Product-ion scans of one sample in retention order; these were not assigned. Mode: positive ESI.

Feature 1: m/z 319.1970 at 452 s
240.891 35
273.223 31
277.231 25
279.091 100
281.112 49

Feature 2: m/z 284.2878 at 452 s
243.136 100
243.883 6
244.133 10
245.877 5
269.188 11

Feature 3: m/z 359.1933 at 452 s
302.083 7
302.095 5
317.109 100
317.220 3
318.108 12
318.125 4
318.242 18
319.100 9
319.117 7
319.223 6
319.238 4
319.258 3
321.101 4
321.120 4

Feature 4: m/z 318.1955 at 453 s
157.104 37
181.009 31
196.855 32
199.129 34
236.839 76
237.860 32
239.894 80
258.883 32
273.216 69
277.225 85
278.081 47
279.086 100
279.105 87
279.983 32
281.216 50
291.968 31
301.223 31
303.161 32

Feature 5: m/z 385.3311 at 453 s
324.326 100
325.330 20

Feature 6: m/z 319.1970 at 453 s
196.862 35
200.142 66
218.052 35
237.887 50
239.033 60
240.888 47
253.200 36
277.088 42
277.180 37
277.208 35
277.229 36
278.124 48
278.168 55
279.088 47
279.098 100
279.113 39
281.041 36
282.223 70

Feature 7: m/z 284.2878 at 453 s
243.135 100
243.881 3
244.134 4
244.145 6
268.298 3
284.288 4

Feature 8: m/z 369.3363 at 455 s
268.264 4
324.326 100
325.331 17

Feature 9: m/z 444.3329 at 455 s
154.963 24
155.998 30
195.922 48
241.118 59
283.265 25
285.158 45
321.082 20
323.080 100
324.085 24
324.300 22
325.087 20
325.304 33
341.022 21
358.945 29
366.112 36
367.334 35
405.207 20
405.288 22

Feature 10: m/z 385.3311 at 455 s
324.326 100
325.331 23

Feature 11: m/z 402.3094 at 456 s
283.263 100
284.266 15

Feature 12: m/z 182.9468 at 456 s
151.071 100
155.050 40
159.116 30
161.057 28
164.035 30
167.051 30
167.140 27
167.874 24
167.908 30

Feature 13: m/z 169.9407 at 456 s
151.051 32
155.979 100
157.088 38
157.104 30
167.882 92
168.085 29

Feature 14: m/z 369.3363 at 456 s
268.266 6
324.327 100
325.330 17
326.338 2

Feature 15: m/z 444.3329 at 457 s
154.962 31
155.997 66
195.921 69
223.073 35
241.114 43
283.266 72
283.279 31
309.240 30
311.298 36
321.143 31
323.086 70
323.101 35
324.308 35
361.211 42
362.166 100
385.312 30
385.354 30
444.336 41

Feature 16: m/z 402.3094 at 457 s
283.263 100
284.267 15
285.257 2

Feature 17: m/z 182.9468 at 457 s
151.052 46
151.075 100
154.100 48
162.979 64
165.053 46
165.986 58

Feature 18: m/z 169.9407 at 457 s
152.045 82
153.069 93
153.096 100
153.129 100
158.111 82

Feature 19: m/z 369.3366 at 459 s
202.174 2
268.257 8
268.270 7
269.264 3
290.860 2
311.294 4
324.328 100
325.329 21
326.331 3

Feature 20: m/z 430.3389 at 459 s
311.295 100
312.298 16

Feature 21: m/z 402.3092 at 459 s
283.264 100
284.266 14

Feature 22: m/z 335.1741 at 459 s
169.032 35
177.165 38
189.005 30
191.172 30
254.060 29
275.699 38
279.198 33
292.695 28
293.676 30
296.231 32
301.290 28
303.310 52
308.332 27
319.297 37
320.328 38
321.315 100
321.328 66
322.316 56

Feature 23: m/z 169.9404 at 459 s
151.117 47
154.066 39
155.977 100
168.078 96

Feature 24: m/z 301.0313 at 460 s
211.146 29
220.036 44
220.119 49
241.240 29
244.903 35
246.002 31
253.893 29
257.891 33
260.034 50
260.248 30
261.191 51
263.137 44
263.221 32
282.279 100
283.148 43
283.211 49
287.205 36

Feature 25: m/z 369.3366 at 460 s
201.903 2
268.266 18
282.280 3
283.260 4
296.066 2
324.327 100
325.333 30
354.362 3
369.336 3

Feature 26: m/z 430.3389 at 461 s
311.294 100
312.297 15
313.309 2

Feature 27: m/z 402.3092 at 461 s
283.263 100
284.267 15
284.278 5

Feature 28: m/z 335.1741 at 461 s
163.141 43
175.142 26
195.125 27
209.095 30
212.835 31
240.233 36
245.219 47
266.292 35
280.261 86
293.870 29
295.128 28
295.173 27
296.341 30
297.143 25
297.256 37
321.315 100
321.326 30
322.326 38

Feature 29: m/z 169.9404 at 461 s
151.032 16
153.127 17
155.105 17
155.974 100
158.098 14
165.141 26

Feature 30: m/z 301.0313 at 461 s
163.082 94
187.156 58
211.216 46
217.864 73
217.880 51
237.153 44
255.207 79
258.190 52
259.251 100
259.278 58
260.180 58
261.056 59
261.115 54
262.186 42
264.098 39
264.250 44
283.175 44

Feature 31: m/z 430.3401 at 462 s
311.294 100
312.298 20

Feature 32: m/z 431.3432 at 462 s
311.295 100
312.298 24
313.302 2

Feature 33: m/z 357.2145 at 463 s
340.357 100

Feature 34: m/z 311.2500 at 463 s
310.312 1
311.233 1
311.295 100

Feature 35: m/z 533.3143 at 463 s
248.252 56
268.056 46
280.132 56
281.058 52
293.873 56
365.157 90
368.683 53
369.102 59
371.106 48
373.145 65
402.761 46
410.129 88
413.383 67
413.818 84
450.401 55
477.429 53
491.461 78
495.338 100

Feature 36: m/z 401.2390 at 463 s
283.264 100
284.259 5
284.272 6

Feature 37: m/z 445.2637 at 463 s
283.263 70
445.258 100

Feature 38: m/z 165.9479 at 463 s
149.986 73
162.864 100

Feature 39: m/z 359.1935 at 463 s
317.212 31
340.350 46
340.364 100

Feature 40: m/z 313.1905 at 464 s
201.863 100
212.206 52
226.218 78
231.870 59
245.231 48
255.251 46
271.171 44
271.276 44
273.177 44
274.145 61
284.199 60

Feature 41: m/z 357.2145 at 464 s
247.109 9
258.018 9
296.300 15
310.348 15
315.199 9
317.098 12
317.172 10
317.213 8
318.248 19
319.229 51
320.245 28
320.259 76
320.282 11
321.248 8
322.341 10
340.356 100
340.375 20
341.363 29

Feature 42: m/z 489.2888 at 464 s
189.058 9
199.151 11
266.183 11
282.285 11
311.125 9
365.140 13
365.160 9
366.103 48
367.102 18
367.116 10
369.105 73
369.125 21
407.140 14
408.123 39
408.143 9
410.130 100
411.141 22
447.257 9

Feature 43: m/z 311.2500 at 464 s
229.036 57
230.862 49
268.088 28
269.203 100
269.218 26
271.224 26
274.173 50
311.248 35

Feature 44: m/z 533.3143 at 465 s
151.143 41
191.096 57
250.104 29
265.853 32
282.260 34
287.155 32
297.283 29
386.737 35
391.704 41
393.204 47
410.131 100
413.138 43
447.931 31
452.052 44
492.118 42
493.293 71
497.366 37
533.313 50

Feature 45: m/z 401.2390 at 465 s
283.264 100
284.268 16
285.277 3

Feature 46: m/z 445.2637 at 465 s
155.992 64
160.130 35
195.921 84
217.048 36
235.939 40
282.136 59
283.265 100
324.089 36
324.778 35
325.200 49
325.280 33
330.880 56
364.818 76
366.103 38
389.286 46
403.172 55
407.113 39
409.369 60

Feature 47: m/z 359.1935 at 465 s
151.156 13
186.233 11
268.304 43
318.243 12
319.229 16
320.258 36
340.357 100
341.364 41

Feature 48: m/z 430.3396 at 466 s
311.294 100
312.298 18

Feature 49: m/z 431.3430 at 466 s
311.294 100
312.298 19

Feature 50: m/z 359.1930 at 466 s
268.297 26
268.309 12
269.306 7
296.335 3
310.343 5
310.355 2
322.356 5
340.357 100
341.349 7
341.361 23

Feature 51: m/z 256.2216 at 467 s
154.128 41
155.111 23
155.149 23
164.088 24
176.013 48
176.950 29
201.046 23
214.221 100
214.978 31
215.063 28
215.127 24
215.886 31
216.895 40
217.862 23
217.989 23
219.063 23
226.183 30
241.147 24

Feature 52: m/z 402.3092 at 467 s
283.263 100
284.266 17
365.137 31

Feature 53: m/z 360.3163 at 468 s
197.158 8
268.299 62
269.306 9
311.357 7
323.347 10
341.362 100
342.373 13

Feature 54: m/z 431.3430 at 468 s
311.294 100
312.298 19

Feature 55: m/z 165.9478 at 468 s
165.069 2
165.078 1
165.127 1
165.135 1
165.982 100
166.069 1
166.087 1

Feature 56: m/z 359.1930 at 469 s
268.299 13
268.312 6
296.332 3
317.183 4
317.206 4
322.347 18
340.359 100
341.364 28
342.267 4

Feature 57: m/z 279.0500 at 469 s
195.932 6
201.048 19
235.169 5
235.183 6
236.173 100
238.981 8
239.896 5
240.888 8
240.982 5
241.890 12
265.253 5

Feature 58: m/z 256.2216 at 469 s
150.094 44
159.115 91
175.087 88
176.006 94
187.026 49
198.000 44
203.108 44
206.066 100
213.112 51
214.221 83
215.890 66
216.898 70
217.002 99
217.166 57
218.029 49
230.246 49
237.183 60
241.277 48

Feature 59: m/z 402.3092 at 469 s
283.263 100
284.265 14
311.290 3
312.298 13
365.137 12

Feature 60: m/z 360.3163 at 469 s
268.290 34
268.301 100
282.025 18
314.268 17
341.362 42
341.374 28
360.317 27

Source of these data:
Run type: blank
Method: UPLC-QTOF DDA MS/MS, 1 uL injection
Dataset: Zostera 171106 CDWpeak 150-1200mz
Accession: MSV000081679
